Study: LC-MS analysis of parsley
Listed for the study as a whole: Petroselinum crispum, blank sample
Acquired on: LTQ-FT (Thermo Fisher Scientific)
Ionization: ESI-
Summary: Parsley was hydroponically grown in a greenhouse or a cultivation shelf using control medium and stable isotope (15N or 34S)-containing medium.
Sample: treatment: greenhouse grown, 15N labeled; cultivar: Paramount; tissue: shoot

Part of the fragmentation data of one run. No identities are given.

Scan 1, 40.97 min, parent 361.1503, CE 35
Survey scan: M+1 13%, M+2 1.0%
mass_to_charge=155.088, intensity=269; mass_to_charge=156.053, intensity=276; mass_to_charge=199.107, intensity=804; mass_to_charge=200.078, intensity=999; mass_to_charge=344.196, intensity=42

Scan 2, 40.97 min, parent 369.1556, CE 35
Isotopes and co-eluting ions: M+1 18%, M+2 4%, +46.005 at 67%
mass_to_charge=160.812, intensity=333; mass_to_charge=163.066, intensity=75; mass_to_charge=248.894, intensity=122; mass_to_charge=286.871, intensity=52; mass_to_charge=326.227, intensity=103; mass_to_charge=326.958, intensity=47; mass_to_charge=341.355, intensity=394; mass_to_charge=351.345, intensity=999

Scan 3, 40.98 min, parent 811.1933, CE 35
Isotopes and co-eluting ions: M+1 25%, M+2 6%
mass_to_charge=563.278, intensity=181; mass_to_charge=605.271, intensity=999; mass_to_charge=767.113, intensity=245

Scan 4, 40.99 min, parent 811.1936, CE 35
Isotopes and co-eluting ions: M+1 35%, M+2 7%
mass_to_charge=563.201, intensity=184; mass_to_charge=605.180, intensity=999; mass_to_charge=767.001, intensity=267

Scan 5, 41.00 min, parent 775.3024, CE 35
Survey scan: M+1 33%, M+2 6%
mass_to_charge=431.077, intensity=468; mass_to_charge=457.249, intensity=252; mass_to_charge=571.192, intensity=165; mass_to_charge=593.409, intensity=178; mass_to_charge=595.246, intensity=234; mass_to_charge=599.262, intensity=317; mass_to_charge=605.189, intensity=193; mass_to_charge=611.163, intensity=999; mass_to_charge=613.343, intensity=936; mass_to_charge=629.157, intensity=168; mass_to_charge=715.678, intensity=317; mass_to_charge=731.224, intensity=779; mass_to_charge=739.314, intensity=195; mass_to_charge=757.304, intensity=855

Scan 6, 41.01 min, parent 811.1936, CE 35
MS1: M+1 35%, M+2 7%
mass_to_charge=563.336, intensity=130; mass_to_charge=564.221, intensity=211; mass_to_charge=605.333, intensity=354; mass_to_charge=606.214, intensity=999; mass_to_charge=635.287, intensity=72; mass_to_charge=647.404, intensity=49; mass_to_charge=706.200, intensity=45; mass_to_charge=752.181, intensity=61; mass_to_charge=766.953, intensity=104; mass_to_charge=767.909, intensity=259; mass_to_charge=793.231, intensity=87; mass_to_charge=794.261, intensity=130

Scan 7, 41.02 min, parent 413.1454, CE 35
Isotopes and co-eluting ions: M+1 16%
mass_to_charge=174.832, intensity=170; mass_to_charge=209.136, intensity=142; mass_to_charge=254.136, intensity=197; mass_to_charge=268.309, intensity=283; mass_to_charge=303.260, intensity=458; mass_to_charge=311.070, intensity=914; mass_to_charge=312.264, intensity=181; mass_to_charge=325.110, intensity=239; mass_to_charge=340.244, intensity=999; mass_to_charge=341.154, intensity=425; mass_to_charge=379.121, intensity=239; mass_to_charge=385.066, intensity=197; mass_to_charge=394.276, intensity=236; mass_to_charge=395.269, intensity=339

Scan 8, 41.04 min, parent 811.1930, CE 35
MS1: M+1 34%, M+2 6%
mass_to_charge=467.566, intensity=102; mass_to_charge=563.286, intensity=55; mass_to_charge=564.377, intensity=147; mass_to_charge=585.241, intensity=56; mass_to_charge=586.586, intensity=53; mass_to_charge=605.116, intensity=140; mass_to_charge=606.278, intensity=999; mass_to_charge=635.353, intensity=285; mass_to_charge=636.497, intensity=53; mass_to_charge=690.971, intensity=62; mass_to_charge=726.240, intensity=59; mass_to_charge=767.974, intensity=330; mass_to_charge=793.265, intensity=96; mass_to_charge=794.459, intensity=105

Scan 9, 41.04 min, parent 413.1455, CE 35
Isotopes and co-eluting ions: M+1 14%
mass_to_charge=244.285, intensity=602; mass_to_charge=254.008, intensity=396; mass_to_charge=281.183, intensity=307; mass_to_charge=295.299, intensity=999; mass_to_charge=309.879, intensity=242; mass_to_charge=312.206, intensity=911; mass_to_charge=394.808, intensity=324; mass_to_charge=398.398, intensity=282

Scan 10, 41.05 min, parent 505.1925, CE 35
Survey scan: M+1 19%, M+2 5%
mass_to_charge=156.992, intensity=117; mass_to_charge=161.022, intensity=166; mass_to_charge=173.085, intensity=125; mass_to_charge=175.056, intensity=279; mass_to_charge=192.953, intensity=152; mass_to_charge=235.136, intensity=385; mass_to_charge=329.180, intensity=248; mass_to_charge=337.122, intensity=201; mass_to_charge=387.263, intensity=174; mass_to_charge=389.009, intensity=104; mass_to_charge=445.253, intensity=640; mass_to_charge=459.233, intensity=601; mass_to_charge=486.214, intensity=178; mass_to_charge=487.200, intensity=999

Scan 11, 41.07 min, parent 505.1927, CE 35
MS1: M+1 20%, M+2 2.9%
mass_to_charge=157.010, intensity=155; mass_to_charge=161.067, intensity=171; mass_to_charge=175.034, intensity=226; mass_to_charge=235.093, intensity=279; mass_to_charge=329.105, intensity=93; mass_to_charge=337.163, intensity=152; mass_to_charge=341.240, intensity=261; mass_to_charge=387.222, intensity=141; mass_to_charge=389.137, intensity=113; mass_to_charge=445.220, intensity=553; mass_to_charge=459.170, intensity=139; mass_to_charge=469.303, intensity=142; mass_to_charge=486.122, intensity=88; mass_to_charge=487.276, intensity=999

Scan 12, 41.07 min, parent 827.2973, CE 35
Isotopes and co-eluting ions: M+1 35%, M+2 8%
mass_to_charge=412.718, intensity=184; mass_to_charge=649.984, intensity=187; mass_to_charge=650.740, intensity=103; mass_to_charge=651.441, intensity=999; mass_to_charge=729.158, intensity=114; mass_to_charge=737.157, intensity=146; mass_to_charge=746.211, intensity=106; mass_to_charge=747.369, intensity=186; mass_to_charge=767.140, intensity=207; mass_to_charge=782.461, intensity=348; mass_to_charge=783.265, intensity=598; mass_to_charge=794.998, intensity=129; mass_to_charge=808.580, intensity=387; mass_to_charge=809.526, intensity=238

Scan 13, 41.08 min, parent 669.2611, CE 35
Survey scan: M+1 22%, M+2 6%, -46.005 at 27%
mass_to_charge=433.310, intensity=223; mass_to_charge=461.163, intensity=218; mass_to_charge=477.282, intensity=158; mass_to_charge=493.438, intensity=360; mass_to_charge=497.366, intensity=452; mass_to_charge=507.343, intensity=363; mass_to_charge=537.273, intensity=489; mass_to_charge=609.290, intensity=471; mass_to_charge=623.211, intensity=869; mass_to_charge=625.441, intensity=174; mass_to_charge=633.500, intensity=244; mass_to_charge=641.254, intensity=148; mass_to_charge=650.547, intensity=183; mass_to_charge=651.401, intensity=999

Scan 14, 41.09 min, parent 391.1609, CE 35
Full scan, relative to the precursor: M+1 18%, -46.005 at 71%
mass_to_charge=211.139, intensity=117; mass_to_charge=229.249, intensity=258; mass_to_charge=270.943, intensity=58; mass_to_charge=299.109, intensity=67; mass_to_charge=303.268, intensity=59; mass_to_charge=331.286, intensity=64; mass_to_charge=343.006, intensity=124; mass_to_charge=345.237, intensity=213; mass_to_charge=347.262, intensity=359; mass_to_charge=349.147, intensity=59; mass_to_charge=361.322, intensity=76; mass_to_charge=363.223, intensity=143; mass_to_charge=373.255, intensity=999; mass_to_charge=376.100, intensity=94

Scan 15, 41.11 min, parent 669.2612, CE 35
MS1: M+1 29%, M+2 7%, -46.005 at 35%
mass_to_charge=355.151, intensity=203; mass_to_charge=473.288, intensity=253; mass_to_charge=477.266, intensity=135; mass_to_charge=489.303, intensity=157; mass_to_charge=493.325, intensity=142; mass_to_charge=507.243, intensity=243; mass_to_charge=537.135, intensity=287; mass_to_charge=578.570, intensity=96; mass_to_charge=609.257, intensity=447; mass_to_charge=615.555, intensity=147; mass_to_charge=623.302, intensity=650; mass_to_charge=625.181, intensity=328; mass_to_charge=633.376, intensity=233; mass_to_charge=651.376, intensity=999

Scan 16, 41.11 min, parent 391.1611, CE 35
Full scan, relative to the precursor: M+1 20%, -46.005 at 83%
mass_to_charge=136.966, intensity=67; mass_to_charge=160.909, intensity=100; mass_to_charge=195.023, intensity=197; mass_to_charge=285.186, intensity=97; mass_to_charge=287.026, intensity=89; mass_to_charge=306.255, intensity=194; mass_to_charge=343.395, intensity=235; mass_to_charge=345.230, intensity=607; mass_to_charge=347.208, intensity=257; mass_to_charge=355.100, intensity=147; mass_to_charge=359.017, intensity=94; mass_to_charge=363.046, intensity=66; mass_to_charge=371.018, intensity=75; mass_to_charge=373.224, intensity=999

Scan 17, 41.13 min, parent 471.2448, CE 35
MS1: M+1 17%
mass_to_charge=193.090, intensity=280; mass_to_charge=233.055, intensity=104; mass_to_charge=237.010, intensity=170; mass_to_charge=242.844, intensity=117; mass_to_charge=281.082, intensity=262; mass_to_charge=321.183, intensity=112; mass_to_charge=383.316, intensity=149; mass_to_charge=398.973, intensity=109; mass_to_charge=409.086, intensity=155; mass_to_charge=425.211, intensity=999; mass_to_charge=427.344, intensity=648; mass_to_charge=429.324, intensity=142; mass_to_charge=441.225, intensity=113; mass_to_charge=453.228, intensity=213

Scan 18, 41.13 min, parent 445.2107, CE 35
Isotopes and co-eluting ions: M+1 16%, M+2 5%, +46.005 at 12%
mass_to_charge=265.147, intensity=67; mass_to_charge=279.098, intensity=77; mass_to_charge=283.032, intensity=314; mass_to_charge=327.380, intensity=112; mass_to_charge=339.181, intensity=373; mass_to_charge=357.277, intensity=380; mass_to_charge=361.279, intensity=732; mass_to_charge=381.237, intensity=316; mass_to_charge=385.067, intensity=251; mass_to_charge=398.949, intensity=417; mass_to_charge=401.177, intensity=999; mass_to_charge=403.308, intensity=176; mass_to_charge=415.241, intensity=97; mass_to_charge=427.251, intensity=420

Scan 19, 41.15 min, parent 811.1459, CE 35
mass_to_charge=519.220, intensity=311; mass_to_charge=561.199, intensity=125; mass_to_charge=563.160, intensity=50; mass_to_charge=605.178, intensity=999; mass_to_charge=723.194, intensity=304; mass_to_charge=766.848, intensity=275

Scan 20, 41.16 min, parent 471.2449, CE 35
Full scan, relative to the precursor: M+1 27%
mass_to_charge=148.949, intensity=137; mass_to_charge=193.095, intensity=316; mass_to_charge=243.124, intensity=157; mass_to_charge=281.082, intensity=228; mass_to_charge=307.132, intensity=212; mass_to_charge=309.187, intensity=198; mass_to_charge=321.245, intensity=416; mass_to_charge=362.362, intensity=136; mass_to_charge=365.272, intensity=137; mass_to_charge=383.339, intensity=255; mass_to_charge=411.188, intensity=180; mass_to_charge=425.378, intensity=376; mass_to_charge=427.232, intensity=999; mass_to_charge=453.194, intensity=472

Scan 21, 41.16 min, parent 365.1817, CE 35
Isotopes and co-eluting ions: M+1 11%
mass_to_charge=157.060, intensity=56; mass_to_charge=199.184, intensity=59; mass_to_charge=203.111, intensity=999; mass_to_charge=245.109, intensity=75

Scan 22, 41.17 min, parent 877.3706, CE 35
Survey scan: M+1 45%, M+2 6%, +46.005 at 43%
mass_to_charge=377.335, intensity=139; mass_to_charge=539.134, intensity=349; mass_to_charge=539.808, intensity=155; mass_to_charge=567.349, intensity=178; mass_to_charge=683.311, intensity=103; mass_to_charge=697.353, intensity=101; mass_to_charge=701.350, intensity=791; mass_to_charge=715.205, intensity=180; mass_to_charge=791.226, intensity=125; mass_to_charge=815.369, intensity=105; mass_to_charge=833.428, intensity=528; mass_to_charge=841.231, intensity=101; mass_to_charge=846.403, intensity=135; mass_to_charge=859.449, intensity=999

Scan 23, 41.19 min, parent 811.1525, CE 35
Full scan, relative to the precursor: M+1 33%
mass_to_charge=519.236, intensity=993; mass_to_charge=561.171, intensity=405; mass_to_charge=563.133, intensity=55; mass_to_charge=585.077, intensity=45; mass_to_charge=603.135, intensity=42; mass_to_charge=605.234, intensity=964; mass_to_charge=663.161, intensity=52; mass_to_charge=723.119, intensity=999; mass_to_charge=766.805, intensity=623

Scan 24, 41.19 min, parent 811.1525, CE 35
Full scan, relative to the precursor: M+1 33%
mass_to_charge=477.147, intensity=133; mass_to_charge=519.123, intensity=237; mass_to_charge=520.205, intensity=999; mass_to_charge=562.108, intensity=377; mass_to_charge=605.255, intensity=205; mass_to_charge=606.207, intensity=378; mass_to_charge=635.414, intensity=63; mass_to_charge=636.375, intensity=67; mass_to_charge=723.258, intensity=128; mass_to_charge=724.260, intensity=979; mass_to_charge=767.328, intensity=321; mass_to_charge=768.042, intensity=352; mass_to_charge=793.205, intensity=121; mass_to_charge=795.844, intensity=87

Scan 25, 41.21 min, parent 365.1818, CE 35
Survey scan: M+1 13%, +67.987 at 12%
mass_to_charge=157.034, intensity=46; mass_to_charge=199.136, intensity=63; mass_to_charge=203.094, intensity=999; mass_to_charge=245.167, intensity=60

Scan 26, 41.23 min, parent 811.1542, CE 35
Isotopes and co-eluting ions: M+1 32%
mass_to_charge=477.169, intensity=212; mass_to_charge=478.134, intensity=200; mass_to_charge=519.311, intensity=447; mass_to_charge=520.249, intensity=744; mass_to_charge=561.208, intensity=141; mass_to_charge=562.165, intensity=276; mass_to_charge=606.291, intensity=126; mass_to_charge=631.165, intensity=75; mass_to_charge=650.214, intensity=93; mass_to_charge=723.507, intensity=175; mass_to_charge=724.290, intensity=999; mass_to_charge=767.179, intensity=169; mass_to_charge=767.948, intensity=551; mass_to_charge=793.311, intensity=109

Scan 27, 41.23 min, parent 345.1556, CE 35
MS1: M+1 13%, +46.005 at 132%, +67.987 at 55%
mass_to_charge=100.974, intensity=99; mass_to_charge=112.919, intensity=109; mass_to_charge=158.917, intensity=51; mass_to_charge=161.102, intensity=617; mass_to_charge=183.047, intensity=999; mass_to_charge=217.057, intensity=41; mass_to_charge=265.069, intensity=153; mass_to_charge=277.123, intensity=54; mass_to_charge=301.139, intensity=90; mass_to_charge=327.101, intensity=106

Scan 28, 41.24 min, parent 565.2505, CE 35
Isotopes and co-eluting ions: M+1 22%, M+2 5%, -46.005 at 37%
mass_to_charge=227.093, intensity=225; mass_to_charge=271.196, intensity=99; mass_to_charge=341.169, intensity=57; mass_to_charge=403.379, intensity=53; mass_to_charge=433.191, intensity=45; mass_to_charge=505.162, intensity=41; mass_to_charge=519.234, intensity=999; mass_to_charge=521.286, intensity=211; mass_to_charge=529.387, intensity=46; mass_to_charge=547.308, intensity=455

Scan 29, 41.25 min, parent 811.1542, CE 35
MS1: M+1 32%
mass_to_charge=284.158, intensity=409; mass_to_charge=285.118, intensity=428; mass_to_charge=299.223, intensity=392; mass_to_charge=519.202, intensity=307; mass_to_charge=520.444, intensity=304; mass_to_charge=521.259, intensity=439; mass_to_charge=591.199, intensity=241; mass_to_charge=607.323, intensity=210; mass_to_charge=687.254, intensity=169; mass_to_charge=725.094, intensity=999; mass_to_charge=768.781, intensity=444; mass_to_charge=769.409, intensity=282; mass_to_charge=795.090, intensity=346; mass_to_charge=798.220, intensity=197

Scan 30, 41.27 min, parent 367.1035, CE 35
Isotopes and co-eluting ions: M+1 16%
mass_to_charge=119.017, intensity=244; mass_to_charge=163.019, intensity=999; mass_to_charge=203.178, intensity=178; mass_to_charge=204.169, intensity=209; mass_to_charge=349.175, intensity=42

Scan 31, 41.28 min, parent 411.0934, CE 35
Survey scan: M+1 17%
mass_to_charge=241.013, intensity=432; mass_to_charge=247.048, intensity=108; mass_to_charge=261.309, intensity=109; mass_to_charge=278.842, intensity=101; mass_to_charge=285.356, intensity=92; mass_to_charge=344.720, intensity=306; mass_to_charge=367.174, intensity=999; mass_to_charge=368.979, intensity=127; mass_to_charge=384.038, intensity=232; mass_to_charge=393.308, intensity=87

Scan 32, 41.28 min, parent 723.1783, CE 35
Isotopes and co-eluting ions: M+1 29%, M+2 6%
mass_to_charge=300.140, intensity=41; mass_to_charge=315.031, intensity=423; mass_to_charge=357.120, intensity=74; mass_to_charge=518.355, intensity=117; mass_to_charge=519.210, intensity=999; mass_to_charge=561.112, intensity=93

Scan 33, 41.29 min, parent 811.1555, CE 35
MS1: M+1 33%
mass_to_charge=284.068, intensity=419; mass_to_charge=285.159, intensity=260; mass_to_charge=299.184, intensity=200; mass_to_charge=327.197, intensity=160; mass_to_charge=519.141, intensity=364; mass_to_charge=520.258, intensity=384; mass_to_charge=521.293, intensity=609; mass_to_charge=563.310, intensity=156; mass_to_charge=607.187, intensity=178; mass_to_charge=637.058, intensity=404; mass_to_charge=725.240, intensity=999; mass_to_charge=768.838, intensity=663; mass_to_charge=797.622, intensity=214; mass_to_charge=798.454, intensity=241

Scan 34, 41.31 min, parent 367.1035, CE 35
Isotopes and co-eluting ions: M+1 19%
mass_to_charge=118.999, intensity=186; mass_to_charge=162.974, intensity=999; mass_to_charge=203.178, intensity=96

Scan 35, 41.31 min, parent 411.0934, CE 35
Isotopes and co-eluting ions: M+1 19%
mass_to_charge=151.128, intensity=327; mass_to_charge=163.052, intensity=481; mass_to_charge=239.895, intensity=191; mass_to_charge=266.999, intensity=249; mass_to_charge=271.197, intensity=151; mass_to_charge=299.366, intensity=999; mass_to_charge=313.223, intensity=311; mass_to_charge=319.051, intensity=307; mass_to_charge=332.892, intensity=151; mass_to_charge=351.047, intensity=121; mass_to_charge=365.232, intensity=341; mass_to_charge=367.115, intensity=749; mass_to_charge=392.315, intensity=557; mass_to_charge=393.479, intensity=161

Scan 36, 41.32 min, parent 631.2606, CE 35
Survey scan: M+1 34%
mass_to_charge=193.187, intensity=178; mass_to_charge=275.143, intensity=217; mass_to_charge=293.161, intensity=327; mass_to_charge=301.134, intensity=999; mass_to_charge=337.166, intensity=447; mass_to_charge=389.134, intensity=220; mass_to_charge=443.218, intensity=340; mass_to_charge=445.266, intensity=940; mass_to_charge=447.283, intensity=178; mass_to_charge=469.181, intensity=735; mass_to_charge=557.166, intensity=710; mass_to_charge=569.223, intensity=355; mass_to_charge=587.253, intensity=620; mass_to_charge=613.310, intensity=576

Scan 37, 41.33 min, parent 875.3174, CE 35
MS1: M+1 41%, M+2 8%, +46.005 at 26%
mass_to_charge=536.507, intensity=54; mass_to_charge=567.210, intensity=90; mass_to_charge=568.426, intensity=187; mass_to_charge=653.217, intensity=65; mass_to_charge=695.726, intensity=58; mass_to_charge=699.328, intensity=245; mass_to_charge=743.428, intensity=118; mass_to_charge=752.638, intensity=86; mass_to_charge=753.428, intensity=165; mass_to_charge=813.228, intensity=56; mass_to_charge=815.232, intensity=65; mass_to_charge=831.144, intensity=266; mass_to_charge=856.463, intensity=493; mass_to_charge=857.276, intensity=999

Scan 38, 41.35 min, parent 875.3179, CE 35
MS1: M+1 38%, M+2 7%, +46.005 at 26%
mass_to_charge=536.133, intensity=187; mass_to_charge=537.399, intensity=269; mass_to_charge=567.656, intensity=185; mass_to_charge=568.369, intensity=245; mass_to_charge=698.491, intensity=281; mass_to_charge=699.465, intensity=418; mass_to_charge=713.371, intensity=156; mass_to_charge=753.228, intensity=330; mass_to_charge=785.054, intensity=136; mass_to_charge=787.129, intensity=185; mass_to_charge=789.283, intensity=220; mass_to_charge=830.861, intensity=447; mass_to_charge=856.655, intensity=851; mass_to_charge=857.537, intensity=999

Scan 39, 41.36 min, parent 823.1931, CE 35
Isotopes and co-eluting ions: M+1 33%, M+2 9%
mass_to_charge=366.935, intensity=436; mass_to_charge=410.979, intensity=956; mass_to_charge=646.793, intensity=181; mass_to_charge=647.631, intensity=140; mass_to_charge=661.058, intensity=179; mass_to_charge=687.166, intensity=179; mass_to_charge=701.221, intensity=145; mass_to_charge=736.274, intensity=288; mass_to_charge=737.466, intensity=245; mass_to_charge=757.042, intensity=122; mass_to_charge=778.230, intensity=948; mass_to_charge=779.184, intensity=999; mass_to_charge=791.246, intensity=170; mass_to_charge=804.613, intensity=343

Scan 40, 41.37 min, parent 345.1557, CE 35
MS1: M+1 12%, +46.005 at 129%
mass_to_charge=101.008, intensity=45; mass_to_charge=113.030, intensity=47; mass_to_charge=160.931, intensity=488; mass_to_charge=183.059, intensity=999; mass_to_charge=265.249, intensity=115; mass_to_charge=301.203, intensity=52; mass_to_charge=327.264, intensity=57

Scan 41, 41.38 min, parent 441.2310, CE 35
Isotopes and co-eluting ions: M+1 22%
mass_to_charge=321.166, intensity=999

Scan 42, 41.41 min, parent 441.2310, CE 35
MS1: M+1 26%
mass_to_charge=320.425, intensity=102; mass_to_charge=321.242, intensity=999

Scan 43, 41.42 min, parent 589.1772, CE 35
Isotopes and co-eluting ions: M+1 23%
mass_to_charge=241.116, intensity=55; mass_to_charge=373.205, intensity=224; mass_to_charge=399.093, intensity=259; mass_to_charge=417.153, intensity=999; mass_to_charge=527.301, intensity=267; mass_to_charge=529.178, intensity=256; mass_to_charge=545.137, intensity=363; mass_to_charge=553.126, intensity=41; mass_to_charge=571.234, intensity=405

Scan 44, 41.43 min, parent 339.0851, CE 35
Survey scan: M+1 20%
mass_to_charge=114.900, intensity=58; mass_to_charge=132.993, intensity=127; mass_to_charge=179.114, intensity=82; mass_to_charge=223.047, intensity=999; mass_to_charge=277.150, intensity=245; mass_to_charge=295.184, intensity=173

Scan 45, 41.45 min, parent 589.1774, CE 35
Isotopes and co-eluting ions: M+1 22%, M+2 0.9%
mass_to_charge=241.173, intensity=63; mass_to_charge=373.123, intensity=208; mass_to_charge=399.207, intensity=266; mass_to_charge=417.072, intensity=999; mass_to_charge=527.178, intensity=282; mass_to_charge=529.218, intensity=310; mass_to_charge=545.345, intensity=393; mass_to_charge=570.724, intensity=46; mass_to_charge=571.327, intensity=321

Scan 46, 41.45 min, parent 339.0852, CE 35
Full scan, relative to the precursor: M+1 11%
mass_to_charge=114.906, intensity=53; mass_to_charge=133.035, intensity=132; mass_to_charge=179.049, intensity=87; mass_to_charge=223.044, intensity=999; mass_to_charge=277.119, intensity=223; mass_to_charge=295.039, intensity=189

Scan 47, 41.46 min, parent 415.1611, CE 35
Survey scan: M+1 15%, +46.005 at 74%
mass_to_charge=148.998, intensity=100; mass_to_charge=153.077, intensity=108; mass_to_charge=315.181, intensity=53; mass_to_charge=357.163, intensity=42; mass_to_charge=371.212, intensity=999; mass_to_charge=397.224, intensity=263

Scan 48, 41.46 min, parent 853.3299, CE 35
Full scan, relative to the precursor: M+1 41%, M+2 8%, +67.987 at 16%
mass_to_charge=441.311, intensity=87; mass_to_charge=476.912, intensity=160; mass_to_charge=677.431, intensity=306; mass_to_charge=691.364, intensity=186; mass_to_charge=735.490, intensity=103; mass_to_charge=755.277, intensity=149; mass_to_charge=765.398, intensity=123; mass_to_charge=767.168, intensity=694; mass_to_charge=793.360, intensity=169; mass_to_charge=808.415, intensity=85; mass_to_charge=809.177, intensity=999; mass_to_charge=817.397, intensity=99; mass_to_charge=834.777, intensity=130; mass_to_charge=835.432, intensity=388

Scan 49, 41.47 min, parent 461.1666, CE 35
mass_to_charge=149.084, intensity=67; mass_to_charge=160.932, intensity=139; mass_to_charge=191.064, intensity=66; mass_to_charge=211.046, intensity=52; mass_to_charge=233.128, intensity=246; mass_to_charge=235.128, intensity=105; mass_to_charge=293.037, intensity=431; mass_to_charge=299.120, intensity=119; mass_to_charge=329.166, intensity=358; mass_to_charge=367.262, intensity=508; mass_to_charge=373.203, intensity=174; mass_to_charge=415.146, intensity=999; mass_to_charge=443.298, intensity=84; mass_to_charge=446.213, intensity=53

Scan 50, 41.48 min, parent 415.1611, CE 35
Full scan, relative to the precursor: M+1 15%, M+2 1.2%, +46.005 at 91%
mass_to_charge=131.072, intensity=52; mass_to_charge=149.011, intensity=280; mass_to_charge=153.102, intensity=115; mass_to_charge=191.112, intensity=91; mass_to_charge=211.074, intensity=95; mass_to_charge=220.795, intensity=73; mass_to_charge=250.892, intensity=90; mass_to_charge=297.056, intensity=70; mass_to_charge=315.143, intensity=82; mass_to_charge=371.160, intensity=999; mass_to_charge=396.395, intensity=65; mass_to_charge=397.272, intensity=420

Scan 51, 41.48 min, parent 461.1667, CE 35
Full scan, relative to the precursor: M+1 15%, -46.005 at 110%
mass_to_charge=148.958, intensity=47; mass_to_charge=161.017, intensity=46; mass_to_charge=233.044, intensity=81; mass_to_charge=293.119, intensity=143; mass_to_charge=329.192, intensity=108; mass_to_charge=367.295, intensity=144; mass_to_charge=373.104, intensity=59; mass_to_charge=415.119, intensity=999

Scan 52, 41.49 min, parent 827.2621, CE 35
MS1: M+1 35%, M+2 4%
mass_to_charge=452.208, intensity=189; mass_to_charge=647.294, intensity=191; mass_to_charge=651.212, intensity=935; mass_to_charge=665.320, intensity=473; mass_to_charge=707.399, intensity=174; mass_to_charge=736.157, intensity=298; mass_to_charge=739.390, intensity=300; mass_to_charge=747.555, intensity=401; mass_to_charge=767.153, intensity=286; mass_to_charge=782.486, intensity=207; mass_to_charge=783.228, intensity=999; mass_to_charge=791.401, intensity=201; mass_to_charge=808.367, intensity=253; mass_to_charge=809.238, intensity=588

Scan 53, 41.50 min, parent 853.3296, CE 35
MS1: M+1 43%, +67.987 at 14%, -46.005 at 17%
mass_to_charge=367.028, intensity=127; mass_to_charge=411.023, intensity=154; mass_to_charge=439.444, intensity=131; mass_to_charge=477.268, intensity=136; mass_to_charge=717.103, intensity=216; mass_to_charge=723.249, intensity=200; mass_to_charge=737.271, intensity=155; mass_to_charge=763.297, intensity=204; mass_to_charge=767.343, intensity=765; mass_to_charge=787.193, intensity=157; mass_to_charge=791.171, intensity=161; mass_to_charge=793.091, intensity=218; mass_to_charge=809.153, intensity=999; mass_to_charge=835.269, intensity=269

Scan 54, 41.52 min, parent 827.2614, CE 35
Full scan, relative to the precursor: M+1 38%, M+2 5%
mass_to_charge=411.119, intensity=206; mass_to_charge=647.562, intensity=350; mass_to_charge=651.342, intensity=465; mass_to_charge=665.294, intensity=316; mass_to_charge=679.264, intensity=245; mass_to_charge=737.149, intensity=375; mass_to_charge=738.940, intensity=160; mass_to_charge=741.346, intensity=234; mass_to_charge=747.600, intensity=235; mass_to_charge=767.076, intensity=206; mass_to_charge=782.795, intensity=999; mass_to_charge=783.598, intensity=267; mass_to_charge=808.509, intensity=329; mass_to_charge=809.347, intensity=445

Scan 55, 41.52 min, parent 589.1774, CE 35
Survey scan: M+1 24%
mass_to_charge=241.175, intensity=62; mass_to_charge=373.221, intensity=225; mass_to_charge=399.202, intensity=266; mass_to_charge=400.298, intensity=45; mass_to_charge=417.219, intensity=999; mass_to_charge=418.215, intensity=160; mass_to_charge=527.316, intensity=246; mass_to_charge=528.428, intensity=91; mass_to_charge=529.248, intensity=260; mass_to_charge=530.303, intensity=76; mass_to_charge=545.206, intensity=372; mass_to_charge=546.226, intensity=78; mass_to_charge=571.243, intensity=367; mass_to_charge=572.189, intensity=88

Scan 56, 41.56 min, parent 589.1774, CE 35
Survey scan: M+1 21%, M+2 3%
mass_to_charge=241.158, intensity=62; mass_to_charge=373.203, intensity=232; mass_to_charge=399.224, intensity=243; mass_to_charge=400.264, intensity=50; mass_to_charge=417.171, intensity=999; mass_to_charge=418.166, intensity=192; mass_to_charge=527.274, intensity=269; mass_to_charge=528.473, intensity=98; mass_to_charge=529.227, intensity=244; mass_to_charge=530.222, intensity=77; mass_to_charge=545.267, intensity=404; mass_to_charge=546.257, intensity=93; mass_to_charge=571.175, intensity=381; mass_to_charge=572.196, intensity=118

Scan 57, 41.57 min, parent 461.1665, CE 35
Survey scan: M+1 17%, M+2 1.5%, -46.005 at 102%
mass_to_charge=232.923, intensity=94; mass_to_charge=235.130, intensity=75; mass_to_charge=293.102, intensity=236; mass_to_charge=294.148, intensity=172; mass_to_charge=299.072, intensity=127; mass_to_charge=300.185, intensity=220; mass_to_charge=329.205, intensity=175; mass_to_charge=330.176, intensity=168; mass_to_charge=367.163, intensity=92; mass_to_charge=368.218, intensity=333; mass_to_charge=373.012, intensity=121; mass_to_charge=374.196, intensity=519; mass_to_charge=416.284, intensity=999; mass_to_charge=444.232, intensity=95

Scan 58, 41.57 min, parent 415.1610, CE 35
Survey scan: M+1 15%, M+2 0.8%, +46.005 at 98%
mass_to_charge=148.983, intensity=817; mass_to_charge=150.133, intensity=271; mass_to_charge=152.938, intensity=175; mass_to_charge=191.094, intensity=148; mass_to_charge=192.050, intensity=291; mass_to_charge=212.007, intensity=151; mass_to_charge=221.188, intensity=254; mass_to_charge=311.305, intensity=184; mass_to_charge=312.049, intensity=146; mass_to_charge=315.087, intensity=166; mass_to_charge=371.340, intensity=472; mass_to_charge=372.263, intensity=999; mass_to_charge=397.084, intensity=326; mass_to_charge=398.124, intensity=387

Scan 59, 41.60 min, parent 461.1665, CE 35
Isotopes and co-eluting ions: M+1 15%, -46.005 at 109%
mass_to_charge=148.981, intensity=357; mass_to_charge=161.823, intensity=113; mass_to_charge=211.165, intensity=109; mass_to_charge=293.194, intensity=343; mass_to_charge=294.277, intensity=309; mass_to_charge=299.111, intensity=308; mass_to_charge=300.107, intensity=325; mass_to_charge=329.072, intensity=169; mass_to_charge=330.099, intensity=677; mass_to_charge=367.071, intensity=298; mass_to_charge=368.200, intensity=810; mass_to_charge=373.016, intensity=152; mass_to_charge=374.207, intensity=876; mass_to_charge=416.172, intensity=999

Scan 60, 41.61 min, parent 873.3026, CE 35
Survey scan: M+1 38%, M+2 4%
mass_to_charge=477.276, intensity=70; mass_to_charge=485.339, intensity=73; mass_to_charge=535.406, intensity=92; mass_to_charge=567.372, intensity=349; mass_to_charge=627.586, intensity=69; mass_to_charge=693.480, intensity=184; mass_to_charge=696.522, intensity=73; mass_to_charge=697.460, intensity=496; mass_to_charge=709.316, intensity=80; mass_to_charge=710.886, intensity=118; mass_to_charge=711.532, intensity=73; mass_to_charge=783.054, intensity=74; mass_to_charge=829.366, intensity=222; mass_to_charge=855.282, intensity=999
